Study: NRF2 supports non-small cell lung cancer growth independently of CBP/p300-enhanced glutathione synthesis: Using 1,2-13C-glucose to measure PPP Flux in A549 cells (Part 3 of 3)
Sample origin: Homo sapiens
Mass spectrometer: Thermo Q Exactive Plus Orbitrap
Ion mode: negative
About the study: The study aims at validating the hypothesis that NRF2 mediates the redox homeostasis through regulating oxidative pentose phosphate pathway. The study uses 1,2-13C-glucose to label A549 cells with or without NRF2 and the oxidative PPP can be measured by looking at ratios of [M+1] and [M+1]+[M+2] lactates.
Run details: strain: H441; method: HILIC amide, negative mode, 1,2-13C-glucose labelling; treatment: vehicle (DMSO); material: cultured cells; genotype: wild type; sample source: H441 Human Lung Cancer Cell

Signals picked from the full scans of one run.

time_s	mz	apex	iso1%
291	232.046	4.2e5	-
291	140.962	4.1e5	-
291	136.964	3.7e5	-
291	417.012	3.7e5	-
291	359.007	3.3e5	-
291	234.053	3.2e5	-
291	254.900	1.6e6	11
291	310.958	8.5e5	-
291	225.008	8.3e5	-
291	342.975	6.6e5	-
291	284.911	4.9e5	-
291	82.953	1.1e6	-
291	73.028	6.6e5	-
291	547.122	5.5e5	32
291	340.968	4.1e5	-
291	286.918	3.8e5	-
291	251.020	3.5e5	-
291	344.982	3.2e5	-
291	487.099	3.1e5	-
291	489.042	3.0e5	-
291	491.049	3.0e5	-
292	324.964	2.2e6	-
292	322.958	1.4e6	-
292	91.030	1.2e6	-
292	326.971	8.9e5	-
292	117.009	7.1e5	-
292	503.049	4.4e5	-
292	88.039	2.6e6	-
292	336.965	2.5e6	-
292	155.001	2.2e6	-
292	266.901	1.8e6	10
292	334.958	1.8e6	12
292	268.907	1.2e6	14
292	354.975	1.2e6	-
292	338.971	1.0e6	-
292	148.964	8.7e5	-
292	352.968	8.5e5	-
292	150.970	6.3e5	-
292	356.982	5.1e5	-
292	501.042	3.2e5	-
292	459.057	5.5e5	22
293	252.943	4.9e6	5
293	254.949	4.2e6	-
293	91.030	1.1e6	-
293	431.027	4.7e5	-
293	244.952	4.2e5	-
293	569.062	5.1e6	-
293	289.068	4.2e6	10
293	282.953	3.7e6	7
293	284.960	3.0e6	-
293	571.068	2.8e6	-
293	271.057	2.1e6	12
293	565.048	1.3e6	-
293	566.052	1.1e6	-
293	225.004	7.2e5	-
293	457.051	6.9e5	16
293	388.039	6.2e5	-
293	591.044	5.3e5	-
293	573.075	5.1e5	21
293	63.007	4.9e5	-
293	261.020	2.0e6	10
293	79.956	5.7e5	-
293	271.046	3.6e5	-
293	97.958	1.7e6	-
293	216.919	8.8e5	-
293	212.971	8.5e5	-
293	195.926	7.7e5	-
293	114.935	7.0e5	-
293	178.922	3.2e5	-
294	387.036	5.1e6	-
294	61.017	4.7e6	-
294	570.065	3.3e6	-
294	174.937	1.3e6	-
294	176.916	1.0e6	-
294	216.909	9.6e5	-
294	589.037	8.6e5	-
294	133.008	5.5e5	-
294	592.047	4.2e5	-
294	445.053	2.1e6	31
294	572.071	8.9e5	-
294	90.046	6.8e5	-
294	178.963	6.1e5	-
294	590.041	5.7e5	-
294	280.104	4.5e5	-
294	127.000	4.1e6	-
294	358.997	2.5e6	8
294	356.990	1.5e6	13
294	212.979	1.2e6	-
294	196.885	7.9e5	-
294	158.911	6.2e5	-
294	158.938	4.6e5	-
294	266.958	4.8e5	-
294	295.025	3.1e5	-
295	210.992	5.3e5	-
295	197.895	4.4e5	-
295	259.023	2.3e6	16
295	134.046	1.8e6	-
295	203.067	7.1e5	-
295	145.013	6.5e5	-
295	94.979	5.2e5	-
295	249.977	5.0e5	-
295	231.014	4.7e5	-
295	428.029	4.4e5	-
295	98.973	3.2e5	-
295	254.900	3.2e5	-
295	133.015	1.9e6	-
295	88.987	1.5e6	-
295	165.019	9.8e5	-
295	233.030	5.3e5	-
295	359.007	4.9e5	-
295	297.004	4.6e5	-
295	125.023	4.0e5	-
295	266.020	3.9e5	-
295	293.047	3.7e5	-
295	218.030	3.5e5	-
295	184.037	3.2e5	-
295	95.980	3.1e5	-
296	261.029	4.6e6	9
296	209.009	2.1e6	9
296	291.040	9.2e5	32
296	133.008	6.4e5	-
296	190.998	3.7e5	-
296	289.033	3.7e5	-
296	250.046	3.5e5	-
296	163.051	3.3e5	-
296	236.023	4.1e6	10
296	237.007	2.4e6	10
296	117.009	9.5e5	-
296	141.021	4.5e5	-
296	89.023	3.3e6	-
296	337.083	1.6e6	12
296	133.063	8.7e5	-
296	252.004	7.4e5	-
296	236.030	6.8e5	-
296	155.009	4.1e5	-
296	125.899	3.1e5	-
297	305.045	1.1e6	-
297	101.023	1.0e6	-
297	123.901	9.0e5	-
297	133.008	8.1e5	-
297	116.933	4.5e5	-
297	273.987	3.1e5	-
297	376.044	3.1e5	-
297	61.017	4.9e6	-
297	114.935	8.6e5	-
297	118.997	6.8e5	-
298	209.030	1.3e6	-
298	129.018	5.8e5	-
298	147.029	2.3e6	-
298	334.126	1.1e6	12
298	190.035	9.9e5	-
298	132.963	8.4e5	-
298	248.023	5.2e5	-
298	128.034	4.9e5	-
298	160.911	4.8e5	-
298	204.033	3.2e5	-
298	189.051	4.6e6	9
299	146.045	3.4e6	7
299	91.030	1.2e6	-
299	102.055	4.9e5	-
299	247.046	3.2e5	-
299	133.008	5.7e5	-
299	112.050	4.7e5	-
299	211.006	4.2e5	-
299	88.039	2.6e6	-
299	61.987	1.8e6	-
299	275.089	1.1e6	18
299	237.989	8.1e5	-
299	259.971	3.8e5	-
299	222.015	7.3e5	-
299	175.024	7.0e5	15
300	289.033	2.6e6	13
300	338.067	3.6e6	12
300	291.040	1.3e6	26
300	91.030	1.2e6	-
300	204.014	7.2e5	-
300	160.024	3.0e5	-
300	406.062	3.3e5	-
300	555.083	3.2e5	-
300	197.894	3.0e5	-
300	210.991	1.1e6	-
300	402.995	5.8e5	-
300	451.036	5.8e5	-
300	287.025	5.5e5	-
300	453.043	5.2e5	-
300	178.884	3.8e5	-
300	167.996	3.2e5	-
301	264.039	4.1e6	-
301	261.029	3.8e6	7
301	196.894	2.6e6	-
301	364.968	2.4e6	10
301	385.002	8.0e5	-
301	203.014	7.9e5	-
301	530.090	7.4e5	-
301	399.064	5.2e5	-
301	239.982	4.6e5	-
301	423.032	4.3e5	-
301	363.020	4.2e6	-
301	186.992	1.6e6	-
301	347.046	1.3e6	-
301	154.965	8.0e5	-
301	527.080	7.1e5	-
301	553.075	5.5e5	-
301	322.054	4.4e5	-
301	421.025	4.3e5	-
301	162.968	4.2e5	-
301	362.016	4.1e5	-
301	184.985	2.0e6	6
301	65.013	1.6e6	-
301	130.086	1.4e6	-
301	198.955	1.2e6	-
301	355.038	7.3e5	-
301	224.971	8.4e5	-
301	135.970	3.3e5	-
302	610.114	3.5e5	26
302	228.996	3.0e5	-
302	261.073	2.0e6	15
302	186.964	3.3e5	-
302	155.001	2.9e6	-
302	61.987	1.9e6	-
302	147.029	6.6e5	-
302	194.905	4.9e5	-
302	105.037	3.8e5	-
303	127.000	4.5e6	-
303	88.039	2.5e6	-
303	91.030	1.1e6	7
303	113.035	5.2e5	-
303	287.922	3.1e5	-
304	89.023	4.4e6	-
304	229.046	2.9e6	10
304	319.044	8.5e5	24
304	646.168	5.7e5	-
304	322.054	3.1e5	-
304	89.023	4.7e6	-
304	135.029	2.3e6	10
304	117.009	2.0e6	-
304	132.029	1.7e6	14
304	196.976	1.1e6	-
304	166.043	8.9e5	18
304	196.054	5.9e5	-
304	281.039	5.5e5	31
304	323.078	3.4e5	-
305	122.984	4.3e6	-
305	71.013	2.7e6	12
305	195.050	2.0e6	-
305	609.216	1.0e6	-
305	165.040	9.9e5	-
305	304.079	4.2e5	-
305	225.065	1.8e6	14
305	154.061	1.5e6	-
305	411.131	1.4e6	16
305	72.992	1.1e6	12
305	146.045	5.6e5	-
305	345.529	5.3e5	-
305	89.023	5.0e6	10
305	306.077	8.2e5	-
305	437.563	6.3e5	-
305	169.039	5.3e5	-
305	218.035	4.4e5	-
305	618.623	3.9e5	102
305	229.031	3.3e5	-
305	197.057	3.9e6	5
305	426.023	2.2e6	-
305	435.557	1.9e6	83
305	344.024	1.9e6	57
305	427.026	1.6e6	-
305	116.006	1.4e6	-
305	262.025	9.9e5	-
305	594.197	9.5e5	16
305	527.090	8.8e5	105
305	791.279	6.9e5	33
305	529.096	4.9e5	-
305	289.116	4.9e5	-
305	60.520	4.7e5	-
305	351.109	4.1e5	-
305	118.013	3.8e5	-
305	507.149	3.6e5	-
306	428.029	9.6e5	-
306	324.083	9.3e5	-
306	137.027	8.0e5	-
306	463.102	8.0e5	-
306	346.031	7.4e5	-
306	243.077	5.6e5	-
306	202.951	4.0e5	-
306	690.059	3.5e5	55
306	88.039	2.1e6	-
306	430.036	5.2e5	-
306	133.008	1.3e6	-
307	89.023	4.3e6	-
307	259.023	1.3e6	-
307	429.032	5.4e5	-
307	275.009	4.5e5	-
307	505.989	4.6e6	-
307	506.992	2.7e6	-
307	510.002	1.1e6	18
307	133.064	1.1e6	11
307	273.002	5.8e5	-
307	125.899	3.8e5	-
307	689.055	4.0e5	-
307	508.999	1.2e6	-
307	381.547	7.6e5	74
307	320.063	4.7e5	-
308	507.995	1.8e6	-
308	289.010	5.1e5	51
308	113.023	3.9e5	-
308	259.141	3.3e5	-
308	127.000	2.7e6	-
308	155.001	2.2e6	-
308	581.034	2.0e6	52
308	402.995	1.7e6	-
308	115.030	7.3e5	-
308	177.031	5.5e5	-
308	585.047	4.8e5	26
308	323.029	3.8e5	-
308	302.052	3.4e5	-
308	291.017	3.3e5	59
308	351.061	3.2e5	-
308	301.004	3.1e5	59
308	60.992	1.7e6	-
308	91.030	1.4e6	-
308	579.028	1.1e6	29
308	290.013	8.4e5	61
308	583.041	8.4e5	60
308	305.045	7.8e5	-
308	380.543	5.7e5	-
308	353.068	3.7e5	-
309	87.008	6.1e5	-
309	349.054	4.2e5	-
310	422.088	2.3e6	21
310	88.039	2.2e6	-
310	119.016	7.8e5	-
311	277.024	5.7e5	-
312	402.995	1.7e6	-
312	127.000	3.2e6	4
312	134.046	2.2e6	-
312	133.063	5.3e5	-
312	89.023	2.8e6	-
312	403.999	8.6e5	-
312	117.009	6.0e5	-
312	239.016	5.2e5	-
312	96.959	4.6e5	-
312	61.987	1.5e6	-
312	158.924	3.3e5	-
313	482.962	4.0e6	-
313	483.965	2.2e6	-
313	88.039	2.1e6	-
313	484.968	1.6e6	-
313	485.972	1.0e6	-
313	486.975	1.0e6	24
313	405.002	7.5e5	-
313	135.029	7.4e5	-
313	154.974	7.0e5	-
313	407.009	4.4e5	20
313	155.001	2.9e6	-
313	425.081	2.2e6	17
313	184.985	1.2e6	8
313	156.981	6.6e5	-
313	406.005	5.0e5	-
313	158.938	4.0e5	-
313	504.944	3.7e5	-
313	133.008	4.0e5	-
314	174.946	1.6e6	-
314	306.066	8.0e5	-
314	633.127	6.3e5	27
314	132.963	5.4e5	11
314	320.063	3.4e5	21
314	91.030	1.1e6	-
314	316.060	1.0e6	32
314	396.602	6.4e5	37
314	304.061	4.2e5	-
314	172.957	2.0e6	-
314	196.994	1.3e6	-
314	133.064	5.2e5	-
314	67.906	5.0e5	-
314	272.089	4.1e5	-
314	154.947	3.7e5	-
314	221.030	3.3e5	-
315	117.009	6.5e5	-
315	333.029	5.3e5	20
315	113.014	3.2e5	-
315	61.987	1.4e6	-
316	127.000	2.9e6	-
316	88.039	2.3e6	-
316	133.009	5.4e5	-
316	84.950	4.3e5	-
317	186.964	3.3e5	-
317	111.008	1.3e6	-
317	82.953	1.2e6	-
318	89.023	2.6e6	-
318	88.039	1.9e6	-
318	176.935	7.4e5	-
318	196.894	1.1e6	-
319	194.946	9.5e5	-
319	61.987	1.6e6	-
319	481.978	1.3e6	-
319	88.039	2.1e6	-
319	343.002	5.7e5	-
319	117.009	5.6e5	-
319	133.008	5.2e5	-
319	113.014	4.2e5	-
